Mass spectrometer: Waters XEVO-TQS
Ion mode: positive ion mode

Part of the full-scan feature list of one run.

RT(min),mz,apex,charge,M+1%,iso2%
8.45,326.561,1.1e7,-,-,-
8.46,710.246,1.5e7,-,-,-
8.46,445.949,1.4e7,-,-,-
8.46,710.502,1.1e7,-,-,-
8.46,325.025,1.0e7,-,-,-
8.46,622.618,9.8e6,-,-,-
8.48,239.946,1.5e7,-,-,-
8.48,181.303,1.3e7,-,-,-
8.48,164.017,1.3e7,-,-,-
8.48,118.369,1.2e7,-,-,-
8.48,117.729,1.2e7,-,-,-
8.48,324.449,1.2e7,-,-,-
8.50,709.990,1.5e7,-,-,-
8.54,754.026,1.4e7,-,-,-
8.54,760.299,9.9e6,-,-,-
8.55,446.333,1.4e7,-,-,-
8.55,149.676,1.2e7,-,-,-
8.55,339.557,1.2e7,-,-,-
8.55,326.626,1.1e7,-,-,-
8.55,163.761,1.1e7,-,-,-
8.57,753.770,1.0e7,-,-,-
8.59,487.237,1.1e7,-,-,-
8.59,709.733,1.1e7,-,-,-
8.61,161.520,1.0e7,-,-,-
8.63,534.605,1.0e7,-,-,-
8.65,760.235,1.0e7,-,-,-
8.66,666.528,1.2e7,-,-,-
8.66,490.565,1.0e7,-,-,-
8.66,402.483,9.9e6,-,-,-
8.70,798.191,1.3e7,-,-,-
8.72,144.619,1.2e7,-,-,-
8.72,798.255,1.2e7,-,-,-
8.72,798.127,1.2e7,-,-,-
8.72,797.871,1.1e7,-,-,-
8.72,235.464,1.0e7,-,-,-
8.74,710.566,1.1e7,-,-,-
8.74,163.825,1.1e7,-,-,-
8.74,533.645,1.0e7,-,-,-
8.74,759.595,1.0e7,-,-,-
8.75,150.381,1.4e7,-,-,-
8.75,665.696,1.1e7,-,-,-
8.75,163.761,1.0e7,-,-,-
8.77,164.145,1.1e7,-,-,-
8.79,489.669,1.2e7,-,-,-
8.79,239.882,1.2e7,-,-,-
8.81,754.538,1.2e7,-,-,-
8.85,622.554,1.3e7,-,-,-
8.86,164.081,1.3e7,-,-,-
8.86,163.889,1.1e7,-,-,-
8.88,180.663,1.3e7,-,-,-
8.88,163.953,1.3e7,-,-,-
8.88,798.511,1.1e7,-,-,-
8.88,161.520,1.1e7,-,-,-
8.88,760.235,9.2e6,-,-,-
8.90,622.618,1.1e7,-,-,-
8.94,180.599,1.5e7,-,-,-
8.94,753.898,1.3e7,-,-,-
8.96,751.082,1.3e7,-,-,-
8.97,750.634,1.1e7,-,-,-
8.99,117.729,1.3e7,-,-,-
9.10,751.210,1.4e7,-,-,-
9.23,459.839,1.4e7,-,-,-
9.68,761.899,1.4e7,-,-,-
9.85,751.018,1.4e7,-,-,-
9.92,542.670,1.4e7,-,-,-
9.92,761.835,1.4e7,-,-,-
9.97,798.959,1.4e7,-,-,-
10.07,798.575,1.4e7,-,-,-
10.41,402.355,1.5e7,-,-,-
11.29,402.419,1.5e7,-,-,-
11.34,326.305,1.5e7,-,-,-
11.34,267.922,1.4e7,-,-,-
11.40,334.756,1.5e7,-,-,-
11.43,268.434,1.5e7,-,-,-
11.43,687.331,1.5e7,-,-,-
11.65,402.035,1.5e7,-,-,-
11.65,326.498,1.4e7,-,-,-
11.76,761.131,1.4e7,-,-,-
11.80,267.986,1.5e7,-,-,-
11.81,541.902,1.5e7,-,-,-
11.85,570.771,1.4e7,-,-,-
11.89,267.858,1.4e7,-,-,-
11.90,240.586,1.3e7,-,-,-
11.94,402.035,1.4e7,-,-,-
11.94,326.498,1.4e7,-,-,-
11.98,460.608,1.5e7,-,-,-
12.05,268.434,1.5e7,-,-,-
12.07,267.922,1.3e7,-,-,-
12.14,760.683,1.5e7,-,-,-
12.16,488.005,1.5e7,-,-,-
12.16,402.548,1.3e7,-,-,-
12.18,402.035,1.5e7,-,-,-
12.32,388.720,1.2e7,-,-,-
12.40,326.049,1.4e7,-,-,-
12.41,267.922,1.3e7,-,-,-
12.47,516.746,1.4e7,-,-,-
12.49,542.670,1.5e7,-,-,-
12.51,488.261,1.3e7,-,-,-
12.58,761.003,1.5e7,-,-,-
12.61,541.838,1.2e7,-,-,-
